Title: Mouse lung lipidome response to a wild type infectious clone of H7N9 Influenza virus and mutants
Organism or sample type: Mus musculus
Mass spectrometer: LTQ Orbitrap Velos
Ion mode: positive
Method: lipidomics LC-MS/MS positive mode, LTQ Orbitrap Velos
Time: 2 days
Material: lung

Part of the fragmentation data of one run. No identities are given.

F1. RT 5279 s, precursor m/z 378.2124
97.134 20
99.058 23
113.120 19
122.918 19
318.088 36
320.074 24
359.353 17
360.262 100
361.205 79
378.213 32

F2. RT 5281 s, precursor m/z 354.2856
103.049 100
175.056 69
336.401 6
337.225 30

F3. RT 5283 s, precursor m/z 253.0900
100.112 7
108.927 87
116.968 10
126.937 16
132.963 26
150.974 6
168.984 100
195.036 7
195.100 5
211.031 17

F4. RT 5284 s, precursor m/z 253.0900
169.034 6
179.084 6
193.035 17
195.043 21
195.973 3
197.103 6
207.166 8
211.030 100
217.155 15
235.189 69

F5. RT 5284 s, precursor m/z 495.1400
259.065 100
383.141 5
439.204 17

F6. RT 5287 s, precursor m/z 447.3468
99.114 14
141.059 68
149.051 7
289.070 100
307.154 27

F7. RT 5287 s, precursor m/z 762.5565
100.112 85
184.073 100
185.077 4
495.265 7
551.328 12
607.391 8

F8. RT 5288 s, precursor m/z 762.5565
184.025 25
607.457 10
621.630 3
663.478 100
702.639 3
744.941 10
745.862 4

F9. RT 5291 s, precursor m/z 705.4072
184.033 5
259.010 56
469.380 100
575.366 4
579.379 8
645.527 11
647.418 7
669.745 4
686.716 4
687.637 19

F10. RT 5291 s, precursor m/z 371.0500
116.968 14
195.036 100
268.950 8
310.997 11
329.008 11
353.044 3
371.055 5

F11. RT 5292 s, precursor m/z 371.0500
129.000 29
147.018 25
195.039 16
241.144 31
259.142 100
311.155 13
313.031 13
328.981 96
353.225 56
355.080 56

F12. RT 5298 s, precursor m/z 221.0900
102.953 5
104.968 12
116.968 8
118.984 100
132.999 6
160.927 3
161.031 55
179.041 21
221.088 93

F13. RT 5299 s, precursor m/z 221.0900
123.131 10
149.076 6
161.058 31
163.050 20
165.106 10
175.016 9
179.102 13
192.931 7
203.066 100
204.069 7

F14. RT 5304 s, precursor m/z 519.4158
255.076 13
281.095 10
313.208 14
387.253 12
445.252 27
459.319 36
461.240 19
501.438 100
502.346 28
503.200 12

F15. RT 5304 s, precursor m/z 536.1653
149.045 55
167.056 12
221.085 12
281.052 82
299.062 100
344.977 22
359.029 16
415.037 45
417.858 20
476.871 19

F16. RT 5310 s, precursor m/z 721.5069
101.907 4
122.066 4
123.041 6
181.083 6
184.073 100
185.077 11
201.990 4
313.999 5
357.905 5
412.956 5

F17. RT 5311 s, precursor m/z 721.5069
184.085 27
469.352 14
573.430 19
597.514 15
647.463 16
661.498 100
663.457 21
664.460 16
703.500 100
704.702 16

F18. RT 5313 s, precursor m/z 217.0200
133.149 16
155.069 56
157.065 100
157.985 37
173.032 70
175.032 21
175.970 94
189.108 22
199.103 95
200.126 22

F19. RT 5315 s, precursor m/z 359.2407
123.106 21
137.045 17
197.144 20
211.171 17
271.161 32
285.181 27
299.120 37
313.237 16
341.249 100
342.241 53

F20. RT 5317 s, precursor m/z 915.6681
469.316 100
855.783 6
857.046 4
896.965 4
897.820 13

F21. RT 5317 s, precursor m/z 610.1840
149.045 21
221.084 31
239.095 15
281.051 17
283.263 13
285.010 43
299.062 22
355.070 100
400.985 15
418.996 10

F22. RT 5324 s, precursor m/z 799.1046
184.061 18
669.397 15
725.654 18
739.580 100
740.623 40
741.651 12
755.577 29
756.631 19
780.605 44
781.631 88

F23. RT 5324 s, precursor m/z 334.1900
95.134 36
97.065 74
99.043 33
113.060 55
115.075 47
123.080 38
137.095 34
274.181 54
316.190 93
316.229 100

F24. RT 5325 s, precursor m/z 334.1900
97.072 36
101.036 35
113.029 32
115.088 27
148.963 36
169.114 31
171.104 29
274.164 25
316.127 82
317.111 100

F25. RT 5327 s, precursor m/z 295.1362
123.022 7
177.073 7
207.157 5
221.102 7
235.140 10
237.005 100
253.070 7
259.172 8
277.151 88
278.225 6

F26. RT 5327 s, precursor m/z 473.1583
103.076 13
116.968 17
195.036 100
209.078 8
237.083 37
255.120 10
267.121 11
296.942 11
361.158 10
417.219 15

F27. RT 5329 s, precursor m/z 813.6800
183.942 100
628.628 21
673.511 5
728.695 6
753.579 8
754.774 7
755.785 5
794.936 6
795.708 39
796.550 4

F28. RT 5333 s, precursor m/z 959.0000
684.592 22
840.468 23
841.653 22
898.866 59
899.749 22
900.921 60
922.833 23
923.707 30
941.021 100
941.897 39

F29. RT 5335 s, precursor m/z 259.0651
156.942 29
199.166 17
202.947 11
216.062 14
216.979 64
217.855 13
223.160 10
231.248 15
241.108 100
242.106 50

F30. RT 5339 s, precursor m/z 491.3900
319.178 7
329.142 9
403.302 17
417.331 9
431.302 39
433.323 17
435.226 14
473.331 100
474.337 16
482.804 11

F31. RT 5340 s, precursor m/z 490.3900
391.186 100
405.134 13
406.102 12
430.304 17
431.287 15
445.430 13
450.006 16
455.337 26
472.343 100
473.314 65

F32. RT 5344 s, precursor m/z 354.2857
103.046 100
175.019 67
336.229 8
337.180 31

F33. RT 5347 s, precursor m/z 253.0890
100.112 7
108.927 77
116.968 8
126.937 14
132.963 21
150.973 5
168.984 100
179.068 7
195.036 7
211.031 23

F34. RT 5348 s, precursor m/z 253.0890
123.145 5
169.021 8
179.019 5
193.074 15
195.137 19
197.109 4
207.154 9
210.999 100
217.244 10
235.172 59

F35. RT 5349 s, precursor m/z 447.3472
85.095 19
99.087 18
141.061 78
148.957 5
289.066 100
307.155 31

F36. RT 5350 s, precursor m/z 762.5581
100.112 84
184.073 100
185.077 4
495.266 7
551.329 11
607.391 9

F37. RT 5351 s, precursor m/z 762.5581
183.993 28
577.594 5
607.492 7
663.465 100
664.250 5
702.653 4
743.973 3
744.771 9
745.745 6

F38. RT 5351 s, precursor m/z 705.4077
123.042 8
181.081 4
184.073 37
197.078 4
253.140 4
255.121 4
259.065 100
453.213 7
469.329 22
579.361 7

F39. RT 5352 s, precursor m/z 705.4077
184.106 7
259.062 74
469.373 100
559.565 5
579.466 13
631.601 5
645.570 10
647.411 5
686.962 6
687.668 16

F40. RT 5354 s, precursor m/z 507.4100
447.435 35
448.482 8
449.725 35
461.424 12
462.380 40
471.459 16
488.709 8
489.456 100
490.467 14
507.416 48

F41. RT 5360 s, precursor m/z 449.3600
99.108 18
141.049 81
142.043 57
289.113 40
290.130 83
291.108 100
308.166 33
309.179 33
389.254 34
431.336 85

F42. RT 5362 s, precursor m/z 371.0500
128.940 27
146.963 24
194.954 23
241.090 26
259.118 83
311.087 19
328.957 100
352.201 16
353.126 61
355.022 52

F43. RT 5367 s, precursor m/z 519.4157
255.124 14
431.348 12
445.299 26
459.416 25
461.371 26
483.478 18
500.722 12
501.450 100
502.465 31
503.136 12

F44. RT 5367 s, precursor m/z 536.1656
149.045 58
221.084 12
281.051 77
299.062 100
341.018 11
344.977 22
359.029 14
415.037 46
417.858 20
476.871 19

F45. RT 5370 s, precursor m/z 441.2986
269.198 7
283.154 10
311.177 8
315.230 6
367.227 6
381.148 15
383.242 6
423.303 24
424.356 10
441.304 100

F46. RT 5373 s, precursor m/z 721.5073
100.113 7
123.041 5
137.056 5
174.011 5
181.084 6
184.073 100
185.078 14
266.811 5
336.698 5
357.037 5

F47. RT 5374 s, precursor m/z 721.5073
184.110 43
445.399 20
559.520 18
575.529 27
591.258 25
647.586 21
661.470 100
663.521 36
703.605 98
704.495 34

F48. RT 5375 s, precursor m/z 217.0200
155.079 43
157.090 90
157.979 23
159.052 13
173.015 100
175.091 22
175.878 56
189.147 11
199.022 82
200.039 24

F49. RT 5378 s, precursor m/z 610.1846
149.045 47
221.084 52
239.095 23
281.051 33
283.263 24
285.010 100
299.062 44
355.070 77
400.985 27
418.995 16

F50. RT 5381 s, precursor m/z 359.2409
123.152 30
137.060 19
197.076 15
255.221 15
271.161 36
285.201 35
299.105 41
317.198 27
341.315 100
342.272 43

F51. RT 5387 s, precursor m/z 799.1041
183.994 18
605.248 13
711.737 20
738.524 14
739.654 100
740.657 58
755.580 30
756.748 12
780.779 57
781.730 63

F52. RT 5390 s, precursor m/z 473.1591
103.075 10
116.968 16
123.042 6
195.036 100
237.083 41
255.121 6
267.121 8
296.942 9
361.157 8
417.219 15

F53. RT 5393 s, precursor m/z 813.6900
183.985 100
628.588 21
673.577 4
725.687 4
753.691 11
754.639 10
755.646 8
756.580 6
795.657 45
796.707 5

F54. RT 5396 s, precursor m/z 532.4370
400.749 5
402.259 5
433.428 27
444.430 5
447.108 6
472.171 19
474.357 7
497.461 8
514.436 45
515.469 100

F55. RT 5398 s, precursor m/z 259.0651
156.952 30
173.143 13
175.152 13
177.135 15
199.171 25
213.098 16
215.078 12
217.054 92
241.108 100
242.228 48

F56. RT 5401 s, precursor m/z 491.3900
389.372 8
403.312 17
417.293 16
431.292 41
433.344 17
435.348 10
473.364 100
474.290 13
482.754 18
491.389 62

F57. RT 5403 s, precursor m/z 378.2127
99.126 15
100.102 19
113.009 18
115.153 17
123.104 15
318.222 30
319.152 28
359.312 20
360.289 100
361.266 66

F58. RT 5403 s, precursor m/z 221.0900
102.953 1
104.968 3
116.968 2
118.984 31
132.999 2
160.927 2
161.031 29
179.041 8
221.088 100

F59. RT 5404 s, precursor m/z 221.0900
113.103 8
137.115 10
161.037 29
163.157 19
164.105 6
165.103 12
175.112 10
179.158 19
193.156 8
203.100 100
